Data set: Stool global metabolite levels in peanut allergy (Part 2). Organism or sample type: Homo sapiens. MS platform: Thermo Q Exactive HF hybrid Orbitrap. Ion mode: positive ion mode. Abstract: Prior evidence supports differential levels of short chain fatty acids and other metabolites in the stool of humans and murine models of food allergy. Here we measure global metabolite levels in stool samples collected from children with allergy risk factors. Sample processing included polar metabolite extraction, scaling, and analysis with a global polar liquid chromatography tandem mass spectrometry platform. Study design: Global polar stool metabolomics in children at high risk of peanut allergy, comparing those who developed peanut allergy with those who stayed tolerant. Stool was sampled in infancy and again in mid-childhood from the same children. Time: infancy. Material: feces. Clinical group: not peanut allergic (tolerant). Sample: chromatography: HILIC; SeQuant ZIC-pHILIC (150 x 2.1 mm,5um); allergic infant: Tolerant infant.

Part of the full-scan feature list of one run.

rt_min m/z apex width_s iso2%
7.12 234.0993 1.9e5 14 -
7.12 706.2185 1.8e5 12 -
7.12 131.0703 1.7e5 16 -
7.12 139.0183 1.7e5 27 -
7.12 186.0764 1.7e5 17 -
7.12 263.1111 1.4e5 16 -
7.12 231.0499 1.3e5 16 -
7.12 154.0726 1.2e5 11 -
7.12 309.1307 9.9e4 12 -
7.12 312.1502 9.5e4 11 -
7.12 515.2085 9.3e4 16 -
7.12 101.0602 9.2e4 14 -
7.12 347.1931 8.2e4 8 -
7.12 279.1588 8.0e4 8 -
7.12 204.1236 7.7e4 17 -
7.12 317.1837 7.5e4 19 -
7.12 133.0974 6.8e4 29 -
7.15 263.1091 1.3e5 20 -
7.15 152.0462 1.3e5 11 -
7.15 153.0385 9.7e4 14 -
7.15 244.0287 9.4e4 11 -
7.15 137.0746 7.6e4 19 -
7.15 199.1193 7.3e4 16 -
7.18 258.1557 2.7e5 21 -
7.18 277.0910 2.5e5 12 -
7.18 477.1441 1.3e5 9 -
7.18 515.2139 1.0e5 17 -
7.18 224.0920 1.0e5 19 -
7.18 477.1491 1.0e5 16 -
7.18 209.1175 7.9e4 18 -
7.18 293.1059 7.8e4 8 -
7.18 222.0761 7.5e4 12 -
7.20 190.1078 5.2e5 32 -
7.20 205.1187 4.7e5 27 -
7.20 98.0607 1.9e5 23 -
7.20 338.1288 1.7e5 20 -
7.20 234.0981 1.4e5 19 -
7.20 227.1271 1.4e5 19 -
7.20 346.1982 1.3e5 33 -
7.20 458.1701 1.1e5 14 -
7.20 171.0768 1.0e5 17 -
7.20 370.2333 9.3e4 10 -
7.20 386.1662 8.4e4 20 -
7.23 294.1554 3.8e5 25 -
7.23 238.0923 2.7e5 14 -
7.23 354.2873 2.0e5 29 -
7.23 373.1877 1.8e5 18 -
7.23 128.0710 1.5e5 22 -
7.23 306.0912 1.4e5 13 -
7.23 138.0432 1.3e5 16 -
7.23 359.2634 1.2e5 8 -
7.23 159.1130 1.0e5 6 -
7.23 100.1127 9.3e4 14 -
7.23 254.1243 8.7e4 24 -
7.23 234.0779 8.2e4 13 -
7.23 137.0755 8.0e4 14 -
7.23 185.0927 7.4e4 11 -
7.23 414.1603 7.3e4 6 -
7.23 705.2230 7.0e4 18 -
7.23 191.1068 7.0e4 12 -
7.23 245.1375 6.4e4 8 -
7.26 188.0922 5.1e5 24 -
7.26 342.1124 1.5e5 19 -
7.26 189.1240 9.5e4 13 -
7.26 458.1648 7.8e4 17 -
7.26 244.1187 7.8e4 9 -
7.29 186.1129 4.4e5 18 -
7.29 294.1538 3.5e5 22 -
7.29 444.1692 2.5e5 24 -
7.29 241.1539 1.7e5 13 -
7.29 148.0608 1.3e5 20 -
7.29 527.2063 1.2e5 22 -
7.29 356.6544 1.2e5 13 -
7.29 107.0497 1.2e5 15 -
7.29 314.1457 1.1e5 10 -
7.29 323.2018 1.0e5 22 -
7.29 329.0045 8.9e4 29 -
7.29 247.1486 7.4e4 21 -
7.29 212.1505 6.6e4 32 -
7.32 208.1183 5.2e5 17 -
7.32 249.0605 5.2e5 22 -
7.32 228.0980 5.1e5 17 -
7.32 699.2391 4.6e5 27 -
7.32 253.1295 3.7e5 22 -
7.32 238.0925 3.5e5 6 -
7.32 186.0765 3.5e5 21 -
7.32 706.2215 2.8e5 21 -
7.32 236.1842 2.1e5 27 -
7.32 379.0659 1.9e5 16 -
7.32 527.2128 1.4e5 11 -
7.32 202.2281 1.3e5 22 -
7.32 227.1285 1.2e5 19 -
7.32 256.1379 1.1e5 25 -
7.32 338.3430 1.1e5 27 -
7.32 322.9914 1.1e5 25 -
7.32 111.0079 9.5e4 13 -
7.32 276.1817 8.7e4 9 -
7.32 303.1553 8.7e4 8 -
7.32 93.0542 8.6e4 22 -
7.32 545.2190 8.2e4 22 -
7.32 777.2301 8.1e4 19 -
7.32 179.0817 7.8e4 11 -
7.32 172.1164 7.2e4 8 -
7.35 130.0503 5.0e5 24 -
7.35 277.0919 4.8e5 26 -
7.35 444.1736 2.6e5 24 -
7.35 163.1333 2.5e5 67 -
7.35 359.7522 2.4e5 15 -
7.35 151.0970 2.2e5 23 -
7.35 143.0341 2.2e5 15 -
7.35 231.0504 2.1e5 20 -
7.35 213.0391 1.6e5 15 -
7.35 170.0815 1.5e5 17 -
7.35 133.0865 1.3e5 6 -
7.35 212.1285 1.2e5 11 -
7.35 180.1598 1.1e5 31 -
7.35 357.8875 1.1e5 19 -
7.35 366.1193 1.0e5 27 -
7.35 252.0354 8.0e4 19 -
7.35 327.0103 7.5e4 11 -
7.35 160.0608 7.3e4 10 -
7.35 326.1058 7.3e4 16 -
7.37 356.5281 2.6e5 15 -
7.37 129.0183 2.2e5 24 -
7.37 379.0616 1.7e5 27 -
7.37 213.0400 1.6e5 21 -
7.37 357.8911 1.1e5 16 -
7.37 217.1552 1.1e5 14 -
7.37 363.2139 9.9e4 29 -
7.37 266.1229 9.7e4 18 -
7.37 239.0521 9.0e4 6 -
7.37 129.0166 7.7e4 30 -
7.37 111.0445 6.4e4 23 -
7.39 139.0981 2.4e5 14 -
7.39 200.1282 1.6e5 5 -
7.39 267.1353 1.5e5 16 -
7.39 182.0927 1.2e5 18 -
7.39 322.9949 9.0e4 13 -
7.39 97.0654 8.6e4 18 -
7.39 201.0874 8.2e4 13 -
7.39 511.2133 7.9e4 25 -
7.39 357.9999 6.6e4 10 -
7.41 277.0929 3.7e5 9 -
7.41 361.1437 2.7e5 17 -
7.41 325.1014 2.4e5 26 -
7.41 258.1339 2.4e5 19 -
7.41 267.1333 1.7e5 22 -
7.41 139.0026 1.6e5 21 -
7.41 356.5342 1.5e5 24 -
7.41 359.7460 1.2e5 27 -
7.41 358.3795 1.2e5 20 -
7.41 384.1323 1.0e5 22 -
7.41 239.1394 8.3e4 7 -
7.41 328.1866 8.3e4 18 -
7.41 129.0549 8.3e4 11 -
7.41 210.1342 8.1e4 10 -
7.41 159.1132 7.8e4 12 -
7.41 705.2266 7.8e4 11 -
7.41 227.1030 7.5e4 24 -
7.44 358.0163 3.9e5 14 -
7.44 365.0934 3.5e5 21 -
7.44 359.2599 1.4e5 16 -
7.44 152.0709 1.2e5 10 -
7.44 111.0080 9.1e4 9 -
7.44 391.2834 9.0e4 30 -
7.44 330.1895 8.6e4 8 -
7.44 207.1592 8.3e4 9 -
7.44 186.0481 7.6e4 11 -
7.46 143.0343 2.4e5 10 -
7.46 238.0934 2.1e5 13 -
7.46 139.0984 2.0e5 11 -
7.46 215.1397 1.9e5 22 -
7.46 384.1284 1.2e5 7 -
7.46 288.1554 8.2e4 13 -
7.46 129.0658 7.7e4 5 -
7.46 269.1248 7.1e4 8 -
7.46 121.7858 6.8e4 8 -
7.46 96.2251 6.7e4 7 -
7.46 107.8792 6.7e4 10 -
7.48 340.1241 3.8e5 24 -
7.48 259.1285 1.9e5 18 -
7.48 136.9974 1.1e5 19 -
7.48 127.0757 1.0e5 11 -
7.48 480.2206 1.0e5 17 -
7.48 462.1061 9.8e4 8 -
7.48 228.1236 7.8e4 8 -
7.50 217.1185 3.8e5 38 -
7.50 188.1284 3.1e5 23 -
7.50 258.1347 2.2e5 9 -
7.50 248.1493 2.0e5 8 -
7.50 256.1402 1.6e5 28 -
7.50 360.2143 1.5e5 17 -
7.50 284.1332 1.4e5 37 -
7.50 462.1110 1.4e5 21 -
7.50 259.1777 1.1e5 20 -
7.50 163.0968 1.0e5 11 -
7.50 139.0311 8.9e4 7 -
7.50 707.2283 8.7e4 17 -
7.50 252.0367 8.4e4 10 -
7.50 303.1660 8.1e4 17 -
